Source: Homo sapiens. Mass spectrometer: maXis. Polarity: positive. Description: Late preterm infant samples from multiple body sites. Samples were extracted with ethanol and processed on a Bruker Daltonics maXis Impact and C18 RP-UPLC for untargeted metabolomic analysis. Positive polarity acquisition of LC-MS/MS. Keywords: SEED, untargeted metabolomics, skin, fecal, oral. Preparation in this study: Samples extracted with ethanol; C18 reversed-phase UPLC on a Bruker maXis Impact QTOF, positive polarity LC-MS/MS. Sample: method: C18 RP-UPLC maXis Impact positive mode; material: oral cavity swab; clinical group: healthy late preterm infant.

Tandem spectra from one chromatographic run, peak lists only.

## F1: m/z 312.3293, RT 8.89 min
312.3303 100
149.0613 66
105.0340 21
88.0766 14
310.3136 4
106.0430 2
149.0308 2

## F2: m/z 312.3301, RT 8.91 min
149.0615 100
312.3293 70
105.0340 42
88.0769 13
150.0673 6
310.3189 5
116.9727 4

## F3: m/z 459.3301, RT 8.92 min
459.3267 100
457.3574 13

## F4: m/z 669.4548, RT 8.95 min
669.4578 100
365.1371 15
115.0763 14
666.4435 13
337.1093 12
667.4594 9

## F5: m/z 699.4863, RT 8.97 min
699.4838 100
117.0913 8
311.2916 7
337.1103 7
175.1331 5
447.2930 4
505.3409 4
184.0773 3
697.4914 3
563.3842 3
233.1757 2
389.2598 2
365.1441 2
312.2993 2
429.2902 2

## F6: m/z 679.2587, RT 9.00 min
365.1401 100
337.1080 46
366.1429 22
338.1115 10
367.1443 4
117.0924 2
175.1350 2
108.0868 1
157.1243 1
677.4537 1

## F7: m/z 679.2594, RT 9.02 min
365.1398 100
337.1084 50
366.1438 21
338.1116 10
117.0931 4
108.0867 4
367.1477 3
175.1346 2
157.1235 2
233.1755 2
87.0454 2
339.1118 2
677.4045 1
115.0756 1

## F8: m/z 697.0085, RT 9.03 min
117.0912 100
175.1355 90
389.2545 83
505.3435 83
447.2990 65
563.3813 63
186.1271 61
233.1763 58
157.1054 54
621.4252 52
157.1230 47
695.4725 47
313.2045 45
115.0760 42
622.4299 39
679.4711 39
331.2118 36
337.1124 30

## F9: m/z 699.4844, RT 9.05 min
699.4849 100
447.2994 3
389.2520 3
117.0918 3
505.3434 2
337.1075 2
331.2120 2
621.4276 2
233.1800 2
563.3813 1
184.0742 1
679.4631 1
175.1331 1
157.1066 1
313.2053 1
186.1223 1
390.2596 1
99.0796 1

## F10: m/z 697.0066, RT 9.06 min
175.1339 100
117.0910 91
505.3434 86
563.3793 79
447.2964 69
389.2543 62
313.2027 62
679.4669 58
621.4167 49
115.0764 48
157.1068 41
186.1285 38
233.1766 36
331.2150 34
622.4280 30
445.2800 26
291.2191 25
487.3224 25

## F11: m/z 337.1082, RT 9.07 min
337.1084 100
298.3156 17
335.1857 5

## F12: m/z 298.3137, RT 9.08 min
298.3136 100
298.3467 14

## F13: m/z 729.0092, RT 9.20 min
729.0084 100
725.8420 17
726.1738 11
725.5059 10
726.5067 4
447.2949 4
117.0905 4
389.2529 4
175.1345 4
563.3801 3
337.1106 3
505.3408 3
186.1251 3
157.1040 2
621.4303 2
727.4988 2
233.1749 2
726.1198 1

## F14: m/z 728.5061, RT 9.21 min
728.5070 100
725.8403 12
725.5035 11
726.1761 11
117.0919 4
505.3374 4
726.5082 4
447.3006 4
389.2553 4
563.3802 3
621.4266 3
175.1332 2
679.4634 2
726.8406 2
337.1113 2
724.9876 2
313.1996 1
157.1053 1

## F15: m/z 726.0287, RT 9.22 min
175.1346 100
117.0926 100
505.3382 81
563.3827 79
389.2545 76
447.2975 73
621.4239 55
186.1242 50
157.1245 48
723.4033 47
724.4714 46
233.1777 45
157.1055 41
313.2004 40
337.1087 32
99.0811 31
679.4754 31
448.3036 28

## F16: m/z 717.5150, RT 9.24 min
117.0914 100
447.2981 72
175.1343 66
389.2555 61
505.3397 58
563.3796 45
621.4230 44
679.4655 35
157.1241 31
115.0763 30
233.1768 29
331.2123 29
448.3028 28
157.1049 27
313.2002 25
337.1071 21
680.4720 21
371.2440 19

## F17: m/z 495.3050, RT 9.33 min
495.3038 100
336.8038 4

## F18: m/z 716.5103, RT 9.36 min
713.4807 100
713.9824 90
714.4866 43
714.9811 13
117.0914 10
115.0761 9
447.2960 9
505.3372 8
467.3152 7
337.1104 7
525.3575 7
563.3806 7
389.2563 7
621.4233 6
175.1337 6
496.3358 6
409.2741 5
679.4734 5

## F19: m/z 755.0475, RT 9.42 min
505.3389 100
117.0918 96
621.4243 89
175.1339 88
389.2555 88
447.2958 86
233.1792 76
679.4614 71
186.1261 71
563.3820 56
737.5038 49
371.2450 41
331.2084 33
157.1043 31
506.3413 30
115.0751 29
337.1081 29
99.0796 27

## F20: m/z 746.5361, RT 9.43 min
117.0915 100
505.3377 98
175.1348 97
447.2984 88
389.2551 77
563.3832 62
679.4667 53
621.4253 50
233.1769 49
115.0755 45
157.1213 42
737.5033 40
157.1069 38
331.2096 32
186.1245 32
313.2046 23
622.4286 23
371.2412 21

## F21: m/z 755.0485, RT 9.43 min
117.0914 100
175.1347 81
447.2979 75
389.2542 68
186.1262 65
505.3329 64
233.1769 58
563.3817 58
157.1053 50
679.4655 41
621.4237 41
737.5068 35
331.2121 33
115.0746 29
506.3452 26
313.2028 25
337.1083 25
448.2966 23

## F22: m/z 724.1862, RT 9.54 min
117.0903 100
720.9836 99
380.2487 95
438.2953 79
389.2568 77
505.3432 73
175.1327 68
337.1089 66
563.3787 62
496.3376 62
721.4997 62
409.2694 61
679.4666 61
525.3472 60
233.1790 55
87.0437 52
467.3072 52
157.1249 47

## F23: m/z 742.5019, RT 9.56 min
742.5026 100
87.0441 5
99.0802 4
337.1068 4
447.2986 4
719.5040 3
115.0751 3
157.1236 3
417.2523 2
117.0892 2
282.2836 2
387.2336 2
563.3763 2
564.3937 2
621.4152 2
389.2608 2
622.4324 2
680.4758 2

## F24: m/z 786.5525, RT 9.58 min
786.5475 100
447.2988 5
505.3364 4
175.1361 3
117.0894 3
679.4649 3
563.3778 3
389.2549 3
337.1059 3
621.4166 3
186.1261 2
115.0761 2
737.4988 2
99.0807 2
506.3397 2
313.2012 2
273.1928 2
622.4256 2

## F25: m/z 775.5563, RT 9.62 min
175.1340 100
117.0907 100
505.3379 79
389.2539 77
447.2964 76
621.4225 62
563.3796 56
233.1759 51
679.4669 47
737.5084 42
115.0760 35
99.0806 34
157.1244 34
186.1243 29
331.2105 29
448.2992 27
313.2050 27
680.4686 26

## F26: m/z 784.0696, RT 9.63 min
505.3368 100
563.3799 89
447.2989 88
117.0917 87
621.4257 73
175.1346 69
389.2544 66
679.4633 65
186.1263 58
157.1039 47
331.2112 45
157.1231 44
233.1768 42
115.0754 37
337.1056 34
99.0821 33
737.5115 31
313.2007 31

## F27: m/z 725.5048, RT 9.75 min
725.5036 100
337.1065 15
438.2897 14
496.3360 8
117.0925 7
525.3464 7
380.2502 7
467.8193 7
409.2662 6
157.1034 6
87.0435 6
371.2492 6
525.8671 5
467.3202 5
175.1273 5
447.2946 5
563.3766 5
438.7844 5

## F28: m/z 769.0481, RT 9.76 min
337.1099 100
359.2072 44
87.0424 36
117.0903 33
99.0819 32
679.4669 32
447.2858 32
255.1567 30
115.0773 29
591.3863 28
737.5076 28
233.1780 27
475.3016 26

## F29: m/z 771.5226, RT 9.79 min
771.5201 100
337.1086 18
186.1239 5
447.2956 5
338.1107 5
117.0938 5

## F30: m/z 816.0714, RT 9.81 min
816.0704 100
814.5591 9
505.3389 5
447.2949 5
621.4218 4
679.4650 4
389.2536 4
563.3832 4
175.1334 3
117.0915 3
737.5098 3
337.1063 3
795.5479 3
157.1227 3
157.1026 2
622.4259 2
313.2023 2
371.2464 2

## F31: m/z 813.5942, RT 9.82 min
563.3806 100
447.2914 91
117.0924 87
621.4227 69
679.4631 60
389.2524 59
157.1059 59
505.3379 57
737.5043 57
175.1339 56
337.1070 52
157.1211 48
186.1264 48
233.1758 43
795.5476 36
331.2116 34
564.3911 25
273.1891 24

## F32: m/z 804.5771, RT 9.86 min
117.0909 100
447.2942 96
621.4229 93
175.1340 91
563.3829 89
389.2545 87
505.3383 80
737.5074 62
679.4630 61
157.1232 57
233.1759 52
115.0757 48
186.1245 44
801.0529 40
157.1061 36
795.5485 35
108.0859 35
313.2027 35

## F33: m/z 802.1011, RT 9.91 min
800.5439 100
117.0910 33
447.2964 25
505.3341 24
679.4614 23
115.0751 20
175.1358 20
737.5102 19
621.4239 18
563.3771 17
389.2538 15
157.1048 15
795.5527 15
680.4623 12
233.1771 11
331.2138 11
445.2766 11
564.3849 10

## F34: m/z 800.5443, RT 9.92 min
800.5450 100
117.0914 20
115.0761 16
447.2986 14
563.3821 14
505.3374 12
389.2517 11
157.1029 10
157.1210 10
621.4197 9
87.0445 9
233.1762 9
337.1058 8
175.1302 8
679.4634 8
795.5438 7
737.4969 7
331.2131 6

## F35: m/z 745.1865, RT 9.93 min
745.1873 100
337.1051 16
438.7906 12
438.2917 11
467.3115 10
737.5024 9
621.4246 8
389.2592 8
679.4718 7
496.3376 7
525.3531 6
505.3432 6
583.4027 6
233.1729 5
468.3195 5
117.0932 5
447.2852 5
157.1067 5

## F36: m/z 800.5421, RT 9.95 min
800.5409 100
447.2971 12
87.0432 11
744.8517 11
117.0909 11
175.1346 10
337.1081 9
365.1342 8
621.4224 8
115.0752 8
563.3727 8
157.1061 6
737.5163 6
679.4625 6
313.2014 5
233.1822 5
505.3329 4

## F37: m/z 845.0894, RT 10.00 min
845.0915 100
843.5827 10
117.0913 6
621.4214 5
337.1073 5
447.2920 4
157.1063 4
679.4628 4
563.3837 4
175.1327 3
233.1770 3
737.5116 3
389.2506 3
505.3406 3
186.1240 3
564.3829 3
622.4306 2
99.0799 2

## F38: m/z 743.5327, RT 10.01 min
467.3139 100
496.3393 93
337.1086 90
737.5041 64
505.3436 64
409.2669 62
447.2970 60
438.2907 52
117.0910 50
186.1266 50
175.1343 49
467.8098 49
380.2518 47
612.9201 45
563.3821 42
554.3748 42
389.2491 38
583.3972 38

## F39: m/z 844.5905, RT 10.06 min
844.5894 100
505.3401 6
447.2943 5
621.4205 4
563.3782 4
389.2521 4
186.1257 3
679.4644 3
157.1241 3
737.5049 3
795.5402 3
175.1343 2
117.0901 2
337.1065 2
215.1488 2
157.1026 2
99.0807 2
796.5475 2

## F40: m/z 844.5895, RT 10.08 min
844.5884 100
621.4225 6
447.2974 5
505.3372 5
563.3783 5
117.0915 5
679.4628 4
389.2546 4
186.1237 3
737.5026 3
175.1319 3
157.1064 3
99.0797 2
233.1777 2
795.5423 2
337.1041 2
738.5080 2
87.0438 2

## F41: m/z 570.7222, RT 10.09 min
570.7243 100
232.1152 10
563.3854 9
337.1089 9
174.0728 8
389.2530 5
247.0465 5
203.0959 5
155.0787 5
447.2891 5
365.1458 4
175.0684 4
261.1085 4
117.0926 3
305.0899 3
249.0618 3
209.0329 3
251.0638 3

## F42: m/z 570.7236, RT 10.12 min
570.7214 100
365.1436 10
249.0597 9
337.1092 8
174.0731 7
203.0904 6
155.0786 6
563.3820 5
209.0349 5
505.3339 5
539.2741 5
307.1081 4
389.2503 4
481.2336 4

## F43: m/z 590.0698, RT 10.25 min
590.0685 100
447.2939 6
505.3325 5
203.0939 5
563.3815 4
389.2551 4
174.0747 4
154.0567 3
117.0907 3
175.1332 3
313.2010 3
409.2697 3
209.0327 2
175.0719 2
331.2134 2
496.3301 2
423.1888 2
503.3226 2

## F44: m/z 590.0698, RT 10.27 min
590.0698 100
447.2953 5
232.1149 4
249.0648 4
203.0937 3
174.0757 3
505.3314 3
389.2571 3
117.0920 2
563.3855 2
365.1497 2
380.2411 2
448.3000 2
251.0528 2
209.0320 2
247.0501 2
261.1379 2
204.0940 2

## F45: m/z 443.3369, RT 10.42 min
443.3378 100
389.1744 12
259.0322 7
179.0686 6
315.0999 6
177.0287 5
333.1152 4

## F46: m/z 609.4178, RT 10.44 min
609.4178 100
447.2963 6
563.3832 5
505.3334 4
389.2525 4
249.0634 3
232.1142 3
117.0925 3
380.2457 3
175.1346 3
247.0502 2
261.1346 2
438.2875 2
203.0936 2
539.2787 2
400.2676 2
448.2995 2
506.3430 2

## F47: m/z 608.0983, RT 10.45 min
505.3340 100
447.2933 84
389.2540 79
203.0933 60
563.3779 59
117.0926 51
232.1146 43
175.1347 41
496.3331 40
438.2888 40
174.0732 39
409.2747 39
448.3038 38
564.3856 32
467.3088 31
261.1364 31
387.2404 30
186.1258 28

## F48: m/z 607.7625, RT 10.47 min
447.2984 100
155.0797 64
563.3777 60
389.2522 58
380.2449 53
505.3406 51
438.2957 46
232.1139 42
186.1256 41
371.2443 40
203.0945 37
409.2718 37
175.1324 33
351.2279 33
467.3143 32
157.1050 32
331.2065 32
506.3414 32

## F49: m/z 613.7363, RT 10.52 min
610.4212 100
610.0874 52
610.7579 46
563.3807 15
505.3363 13
203.0949 12
365.1481 11
611.0881 11
307.1019 10
423.1913 10
539.2812 10
249.0651 10
609.7488 9
174.0722 8
247.0495 7
337.1073 7
175.0710 6
191.0213 6

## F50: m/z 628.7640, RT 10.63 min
628.7645 100
447.2935 8
389.2530 8
505.3359 6
467.3102 5
203.0948 4
621.4163 4
371.2478 4
409.2651 3
115.0768 3
117.0914 3
438.2922 3
174.0749 3
563.3785 3
554.3765 2
322.2054 2
337.1115 2
232.1147 2

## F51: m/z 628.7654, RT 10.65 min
628.7653 100
505.3355 6
621.4199 6
563.3771 5
380.2488 5
447.2933 5
409.2688 4
438.2887 4
389.2556 4
157.1049 4
496.3353 3
203.0946 3
155.0781 3
438.7937 3
467.8114 3
115.0755 3
380.7503 3
175.1360 2

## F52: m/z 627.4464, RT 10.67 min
624.0379 100
447.2934 40
438.2918 30
409.2673 28
505.3363 27
389.2541 26
563.3809 23
621.4276 22
117.0906 22
467.3131 18
625.0373 17
186.1258 15
157.1046 14
203.0948 14
496.3334 14
525.3546 14
542.0080 13
380.2508 12

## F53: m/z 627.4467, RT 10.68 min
624.0396 100
389.2545 48
505.3352 39
117.0911 36
447.2960 36
621.4224 34
409.2684 31
467.3140 22
438.2876 22
563.3787 20
380.2473 19
371.2465 18
496.3322 16
409.7672 12
157.1239 12
174.0720 12
232.1181 12
157.1040 11

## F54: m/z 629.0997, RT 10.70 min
629.0991 100
621.4174 7
447.2947 6
438.2884 5
505.3320 5
389.2539 5
409.2716 4
563.3794 4
467.3107 4
117.0908 4
380.2497 3
564.3800 3
496.3314 3
174.0726 3
438.7943 3
186.1253 2
371.2409 2
203.0928 2

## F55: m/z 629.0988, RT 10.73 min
629.0995 100
447.2942 8
505.3384 7
389.2530 7
621.4224 6
563.3765 5
117.0916 4
438.2895 4
467.3109 4
409.2672 4
380.2499 3
496.3328 3
175.1335 3
331.2125 3
351.2303 3
313.2009 3
249.0642 2
506.3414 2

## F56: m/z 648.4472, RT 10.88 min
648.4460 100
337.1055 51
447.2942 9
563.3781 8
505.3359 7
389.2509 7
621.4171 7
438.2925 6
380.2485 6
338.1102 5
117.0908 5
409.2665 4
115.0780 4
203.0950 3
371.2463 3
496.3353 3
186.1261 3
467.3181 3

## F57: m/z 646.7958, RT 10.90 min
337.1065 100
389.2523 63
447.2972 59
409.2677 48
438.2896 45
563.3787 43
117.0913 41
380.2502 37
505.3367 36
621.4250 34
467.8147 26
157.1038 25
525.3567 23
99.0800 22
186.1261 22
331.2114 22
351.2271 22
506.3375 20

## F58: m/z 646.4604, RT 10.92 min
447.2935 100
505.3356 83
389.2533 81
563.3782 78
438.2917 76
621.4207 73
337.1057 65
117.0909 64
467.3128 54
380.2493 54
409.2686 52
467.8107 44
525.3506 41
331.2121 41
233.1761 37
506.3426 37
496.3300 35
175.1350 35

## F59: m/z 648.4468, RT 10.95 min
648.4464 100
337.1067 16
447.2953 8
389.2531 8
621.4211 7
563.3764 6
505.3342 6
467.3126 5
409.2715 5
438.2899 5
380.2502 4
331.2116 3
117.0908 3
496.3325 3
438.7902 3
232.1133 2
175.1331 2
313.2011 2

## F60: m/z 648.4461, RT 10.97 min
648.4469 100
337.1064 15
505.3372 8
563.3785 7
447.2959 7
621.4246 7
438.2901 6
467.3113 6
389.2525 5
409.2713 5
496.3305 5
117.0911 4
380.2476 4
467.8146 3
175.1335 3
496.8355 3
186.1263 3
438.7911 2

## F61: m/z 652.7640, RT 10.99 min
337.1060 100
649.1144 45
649.4442 27
338.1111 19
174.0718 12
649.7807 11
249.0658 10
621.4186 10
261.1353 9
209.0340 9
505.3377 8
203.0942 8
232.1153 8
648.7828 7
307.1060 7
247.0493 7
563.3782 7
365.1440 6

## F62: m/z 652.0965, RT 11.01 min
648.7809 100
648.4470 80
649.1147 56
337.1057 45
649.4477 17
338.1105 10
648.1190 6
203.0926 6
307.1064 5
365.1498 5
621.4206 4
174.0729 4
249.0624 4
649.7844 4
155.0801 4
423.1860 3
247.0490 3
539.2777 3

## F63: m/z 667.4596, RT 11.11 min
667.4587 100
621.4203 11
563.3778 10
505.3390 9
496.3313 9
331.2190 8
438.2912 7
175.1328 7
447.2866 6
380.2446 6
503.3249 6
467.8102 6
448.2961 5
389.2518 5
81.0310 5
115.0759 5
409.2629 5
313.2052 5

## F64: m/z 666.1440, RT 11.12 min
447.2914 100
563.3827 91
175.1355 89
505.3369 87
438.2888 85
621.4258 80
389.2534 79
409.2742 71
496.3329 66
313.1998 63
115.0758 61
351.2256 51
525.3492 45
467.8179 44
622.4340 44
663.4737 44
445.2778 41
380.2403 41

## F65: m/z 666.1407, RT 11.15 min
447.2945 100
389.2527 90
621.4229 83
117.0909 74
409.2719 71
563.3830 69
505.3362 58
380.2497 52
496.3330 52
467.3109 47
438.2846 44
525.3598 39
186.1259 39
175.1334 39
554.3752 35
371.2426 34
387.2381 32
409.7729 30

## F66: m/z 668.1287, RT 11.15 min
668.1274 100
438.2929 16
621.4229 16
447.2942 15
563.3818 13
409.2712 13
505.3335 12
117.0915 12
467.3102 11
389.2527 9
313.2012 9
380.7511 8
371.2443 8
380.2530 8
409.7743 7
496.3343 7
175.1345 6
157.1028 6

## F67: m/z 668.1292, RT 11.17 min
668.1274 100
505.3394 17
621.4183 13
447.2946 13
389.2505 11
438.2905 10
117.0906 10
380.2475 9
563.3784 9
496.3292 9
467.3141 9
409.2709 9
186.1245 8
175.1337 8
438.7930 7
380.7503 6
351.2257 6
467.8112 6

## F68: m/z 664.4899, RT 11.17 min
563.3813 100
447.2935 89
409.2716 75
438.2921 75
389.2546 72
175.1315 68
505.3404 66
621.4216 63
380.2456 62
117.0913 59
313.1983 51
467.3126 50
525.3560 42
622.4267 39
496.3325 37
371.2423 36
186.1247 35
115.0743 35

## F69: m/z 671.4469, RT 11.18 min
668.1284 100
667.7941 89
668.4628 54
668.7990 25
669.1279 8
261.1358 6
667.4581 6
365.1426 5
563.3719 4
174.0718 4
232.1140 4
247.0489 4
621.4308 4
423.1913 4
505.3349 4
655.3534 3
307.1068 3
203.0935 3

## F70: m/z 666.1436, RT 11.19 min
447.2921 100
467.3133 85
389.2532 83
621.4236 78
505.3348 78
563.3828 69
117.0919 61
409.2680 61
438.2922 60
496.3301 57
175.1337 57
380.2485 51
313.1991 41
438.7916 40
525.3563 37
380.7472 37
233.1762 37
331.2121 34

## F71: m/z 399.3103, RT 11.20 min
399.3090 100
115.9645 12
133.9749 7
116.9724 6
397.2891 4
117.9609 4
149.9798 3

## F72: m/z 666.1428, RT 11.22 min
447.2939 100
505.3388 65
438.2895 63
621.4201 62
389.2529 61
563.3755 59
117.0912 58
409.2674 53
467.3145 48
496.3316 44
175.1349 41
525.3549 40
186.1245 36
313.1983 36
554.3784 36
233.1757 35
467.8134 35
371.2422 34

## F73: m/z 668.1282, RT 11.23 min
668.1282 100
447.2930 14
389.2504 10
438.2896 10
409.2695 10
563.3788 10
621.4224 9
505.3349 9
467.3109 8
496.3316 7
380.2468 7
313.1997 6
438.7917 6
409.7733 5
117.0907 5
175.1337 4
525.3532 4
467.8148 4

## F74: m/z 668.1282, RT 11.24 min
668.1292 100
438.2917 14
447.2933 13
409.2696 12
505.3351 11
563.3764 11
621.4247 10
389.2512 10
467.3108 8
380.2501 8
117.0911 6
496.3326 6
313.1991 6
525.3526 5
371.2423 4
409.7737 4
351.2276 4
467.8132 4
